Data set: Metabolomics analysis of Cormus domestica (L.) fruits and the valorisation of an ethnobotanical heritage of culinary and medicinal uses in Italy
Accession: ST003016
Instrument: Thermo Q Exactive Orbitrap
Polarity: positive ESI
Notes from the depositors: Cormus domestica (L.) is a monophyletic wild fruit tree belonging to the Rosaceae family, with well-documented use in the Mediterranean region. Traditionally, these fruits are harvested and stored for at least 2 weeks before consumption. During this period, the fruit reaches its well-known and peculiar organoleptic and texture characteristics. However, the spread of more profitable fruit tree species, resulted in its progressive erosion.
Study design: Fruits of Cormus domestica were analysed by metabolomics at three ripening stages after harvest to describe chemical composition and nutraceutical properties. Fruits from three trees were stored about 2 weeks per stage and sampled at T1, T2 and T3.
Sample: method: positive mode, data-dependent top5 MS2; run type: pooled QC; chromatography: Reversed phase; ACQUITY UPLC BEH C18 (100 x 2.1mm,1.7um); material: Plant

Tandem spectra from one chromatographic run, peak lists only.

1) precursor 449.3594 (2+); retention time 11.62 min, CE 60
peaks = {449.360: 100, 434.876: 1, 341.672: 1, 337.235: 2, 309.204: 5, 264.612: 1, 245.316: 1, 239.056: 1, 207.029: 13, 179.034: 3, 158.964: 4, 151.039: 1, 149.023: 1, 144.268: 1, 136.015: 2, 119.013: 1, 112.339: 1, 94.125: 1, 91.463: 1, 90.977: 10, 71.085: 1, 67.054: 1}

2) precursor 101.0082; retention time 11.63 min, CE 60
peaks = {69.070: 30, 59.049: 100}

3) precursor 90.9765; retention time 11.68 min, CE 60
peaks = {90.976: 22, 71.918: 18, 62.982: 100}

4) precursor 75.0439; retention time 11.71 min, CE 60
peaks = {75.100: 42, 75.044: 100, 74.988: 1}

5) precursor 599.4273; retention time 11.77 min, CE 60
peaks = {599.429: 100, 203.053: 3, 149.856: 1, 66.604: 3, 66.599: 3}

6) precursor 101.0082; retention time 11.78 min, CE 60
peaks = {69.070: 33, 59.049: 100}

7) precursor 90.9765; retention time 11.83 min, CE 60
peaks = {90.977: 27, 62.982: 100, 59.072: 19, 59.049: 27}

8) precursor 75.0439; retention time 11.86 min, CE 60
peaks = {75.044: 100, 58.065: 1}

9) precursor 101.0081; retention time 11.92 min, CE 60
peaks = {69.070: 32, 59.049: 100}

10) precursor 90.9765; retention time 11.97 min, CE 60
peaks = {90.977: 35, 76.948: 30, 62.982: 100}

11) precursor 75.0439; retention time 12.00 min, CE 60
peaks = {75.100: 36, 75.044: 100, 74.988: 1}

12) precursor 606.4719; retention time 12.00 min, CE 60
peaks = {60.081: 100}

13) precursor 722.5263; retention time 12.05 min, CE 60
peaks = {60.081: 100}

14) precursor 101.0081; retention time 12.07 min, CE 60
peaks = {69.070: 31, 59.049: 100}

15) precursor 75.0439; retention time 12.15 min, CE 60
peaks = {75.100: 42, 75.044: 100, 74.988: 1}

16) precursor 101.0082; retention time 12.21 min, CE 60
peaks = {69.070: 31, 59.049: 100}

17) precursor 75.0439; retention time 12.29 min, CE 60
peaks = {75.100: 45, 75.044: 100, 74.988: 1}

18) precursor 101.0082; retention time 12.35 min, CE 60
peaks = {69.070: 29, 59.049: 100}

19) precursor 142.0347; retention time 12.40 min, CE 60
peaks = {142.035: 5, 137.030: 6, 132.051: 2, 128.019: 48, 123.014: 21, 119.019: 14, 118.035: 29, 114.040: 4, 113.964: 4, 110.009: 4, 105.003: 100, 101.009: 3, 100.112: 3, 100.024: 53, 90.948: 4, 86.993: 56, 82.014: 8, 72.937: 4, 68.982: 18, 59.930: 2, 58.065: 4, 56.942: 5}

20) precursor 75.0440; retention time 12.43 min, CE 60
peaks = {75.044: 100, 58.065: 1}

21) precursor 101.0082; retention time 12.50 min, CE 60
peaks = {69.070: 32, 59.049: 100}

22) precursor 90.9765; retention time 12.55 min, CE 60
peaks = {90.976: 23, 62.982: 100}

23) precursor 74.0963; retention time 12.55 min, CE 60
peaks = {74.096: 100, 74.068: 1, 74.060: 1}

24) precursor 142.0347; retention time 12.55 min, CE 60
peaks = {142.035: 4, 137.030: 4, 128.019: 43, 123.014: 21, 119.019: 13, 118.967: 3, 118.035: 25, 114.040: 3, 113.964: 3, 110.009: 3, 105.003: 100, 100.112: 4, 100.024: 50, 90.948: 2, 86.993: 52, 82.014: 7, 72.937: 4, 68.982: 18, 59.930: 2, 58.065: 3, 56.942: 6}

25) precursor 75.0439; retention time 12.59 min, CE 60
peaks = {75.100: 47, 75.044: 100, 74.988: 1}

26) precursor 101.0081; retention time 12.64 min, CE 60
peaks = {69.070: 33, 59.049: 100}

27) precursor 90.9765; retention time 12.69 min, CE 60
peaks = {90.977: 21, 82.289: 23, 62.982: 100, 52.891: 23}

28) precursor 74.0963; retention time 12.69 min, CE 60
peaks = {74.096: 100, 74.068: 1, 74.060: 1}

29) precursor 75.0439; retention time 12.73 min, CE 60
peaks = {75.100: 54, 75.044: 100, 74.988: 1}

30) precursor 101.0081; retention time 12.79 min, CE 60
peaks = {69.070: 31, 59.049: 100}

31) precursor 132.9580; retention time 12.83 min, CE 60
peaks = {123.014: 14, 119.019: 37, 109.035: 2, 105.003: 100, 101.008: 6, 91.024: 7, 86.993: 87, 68.982: 40}

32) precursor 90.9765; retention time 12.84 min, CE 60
peaks = {69.884: 22, 62.982: 100}

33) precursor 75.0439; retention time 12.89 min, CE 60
peaks = {75.100: 49, 75.044: 100, 74.988: 1}

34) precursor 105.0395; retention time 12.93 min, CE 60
peaks = {95.049: 29, 79.938: 7, 73.065: 100, 55.054: 45}

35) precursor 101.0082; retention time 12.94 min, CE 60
peaks = {69.070: 32, 59.049: 100}

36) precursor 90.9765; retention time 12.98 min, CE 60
peaks = {86.272: 30, 62.982: 100, 62.169: 24, 59.339: 30, 55.876: 28, 51.602: 23}

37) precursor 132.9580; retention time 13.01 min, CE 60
peaks = {123.014: 13, 119.019: 37, 109.034: 2, 105.003: 100, 101.008: 6, 91.024: 6, 86.993: 93, 68.982: 40, 56.942: 3}

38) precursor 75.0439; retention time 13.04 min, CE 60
peaks = {75.100: 28, 75.044: 100, 74.988: 1}

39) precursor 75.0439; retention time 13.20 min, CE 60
peaks = {75.100: 8, 75.044: 100}

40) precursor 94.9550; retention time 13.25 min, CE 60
peaks = {67.054: 7, 62.929: 100}

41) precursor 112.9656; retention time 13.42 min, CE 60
peaks = {112.966: 12, 98.950: 6, 96.008: 2, 95.013: 2, 85.065: 2, 80.940: 5, 70.029: 2, 67.054: 6, 67.018: 2, 62.929: 100}

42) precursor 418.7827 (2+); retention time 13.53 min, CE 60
peaks = {815.584: 3, 814.578: 22, 418.784: 100, 114.091: 1, 104.695: 1, 90.510: 1, 90.504: 1}

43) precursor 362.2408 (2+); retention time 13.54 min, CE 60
peaks = {702.496: 16, 701.495: 100, 683.484: 7, 498.653: 3, 385.484: 3, 362.242: 36, 340.894: 3, 154.481: 3, 141.567: 2, 123.248: 2, 121.497: 2, 112.487: 2, 103.659: 2, 91.462: 3, 81.507: 2, 77.944: 3, 77.940: 3, 68.372: 2, 67.182: 2}

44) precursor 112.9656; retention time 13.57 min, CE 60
peaks = {112.966: 14, 98.950: 6, 96.008: 3, 95.049: 2, 95.013: 4, 85.065: 2, 85.028: 2, 80.940: 5, 71.049: 2, 70.029: 5, 67.054: 8, 67.018: 4, 62.929: 100, 57.034: 2}

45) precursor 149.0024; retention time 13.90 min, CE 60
peaks = {139.018: 6, 125.003: 19, 121.966: 28, 121.040: 4, 121.028: 4, 120.980: 7, 111.023: 28, 106.992: 6, 102.970: 20, 97.008: 59, 96.044: 3, 88.952: 5, 86.943: 3, 84.960: 100, 78.997: 18, 78.034: 3, 70.942: 4, 65.039: 9, 62.929: 38, 60.987: 3, 56.965: 28, 54.947: 5}

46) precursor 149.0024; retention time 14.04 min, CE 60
peaks = {139.018: 7, 131.024: 5, 125.003: 20, 121.966: 27, 121.040: 6, 121.029: 5, 120.981: 7, 111.023: 29, 106.992: 4, 102.970: 20, 97.008: 55, 88.952: 6, 84.960: 100, 84.927: 3, 78.997: 18, 78.034: 4, 70.942: 4, 65.039: 10, 62.929: 32, 60.987: 4, 56.965: 25, 54.947: 4}

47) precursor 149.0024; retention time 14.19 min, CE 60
peaks = {139.018: 7, 131.024: 4, 125.003: 24, 121.966: 41, 121.040: 4, 121.028: 6, 120.980: 7, 111.023: 36, 106.992: 5, 102.970: 22, 102.937: 4, 97.008: 68, 88.953: 6, 86.943: 3, 84.960: 100, 78.997: 20, 70.942: 4, 65.039: 12, 62.929: 35, 60.987: 4, 56.965: 28, 54.947: 5}
